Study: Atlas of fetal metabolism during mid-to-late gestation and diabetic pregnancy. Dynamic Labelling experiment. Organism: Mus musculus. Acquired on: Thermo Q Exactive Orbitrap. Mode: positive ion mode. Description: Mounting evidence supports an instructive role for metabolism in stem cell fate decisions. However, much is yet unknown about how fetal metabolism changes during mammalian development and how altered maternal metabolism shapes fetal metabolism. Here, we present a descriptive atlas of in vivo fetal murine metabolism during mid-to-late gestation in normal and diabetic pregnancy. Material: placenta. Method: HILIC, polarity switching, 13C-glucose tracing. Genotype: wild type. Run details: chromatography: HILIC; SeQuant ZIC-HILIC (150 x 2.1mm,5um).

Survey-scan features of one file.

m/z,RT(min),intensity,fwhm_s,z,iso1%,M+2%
334.123,9.83,1.8e4,17,-,-,-
341.094,9.83,1.7e4,13,-,-,-
227.022,9.83,1.6e4,13,-,-,-
953.291,9.83,1.6e4,34,-,-,-
362.118,9.83,1.5e4,13,-,-,-
953.091,9.83,1.5e4,27,-,-,-
213.025,9.83,1.4e4,13,-,-,-
360.995,9.83,1.4e4,17,-,-,-
810.322,9.83,1.3e4,24,-,-,-
246.036,9.83,1.3e4,13,-,-,-
494.105,9.83,1.3e4,13,-,-,-
210.015,9.83,1.3e4,13,-,-,-
264.047,9.83,1.2e4,17,-,-,-
267.056,9.83,1.1e4,13,-,-,-
799.317,9.83,1.0e4,37,-,-,-
245.033,9.83,9.9e3,13,-,-,-
219.134,9.83,9.9e3,17,-,-,-
209.012,9.83,9.7e3,13,-,-,-
132.056,9.83,8.5e3,37,-,-,-
339.013,9.83,8.0e3,34,-,-,-
290.145,9.89,1.1e5,14,-,-,-
243.073,9.89,1.1e5,24,1,7,-
262.139,9.89,8.7e4,17,-,-,-
286.028,9.89,4.9e4,20,1,28,-
798.864,9.89,4.8e4,27,-,-,-
147.113,9.89,4.3e4,38,-,-,-
799.046,9.89,3.9e4,30,-,-,-
732.292,9.89,3.3e4,17,3,67,-
265.055,9.89,3.2e4,28,-,-,-
145.097,9.89,3.0e4,27,-,-,-
794.243,9.89,2.4e4,17,2,69,-
140.010,9.89,2.2e4,21,-,-,-
129.046,9.89,1.9e4,13,-,-,-
298.992,9.89,1.6e4,13,-,-,-
679.352,9.89,1.0e4,34,-,-,-
742.963,9.89,9.7e3,34,3,92,-
743.381,9.89,9.1e3,35,-,-,-
364.134,9.89,8.5e3,14,-,-,-
304.161,9.94,1.1e5,14,-,-,-
664.783,9.94,1.1e5,24,2,70,-
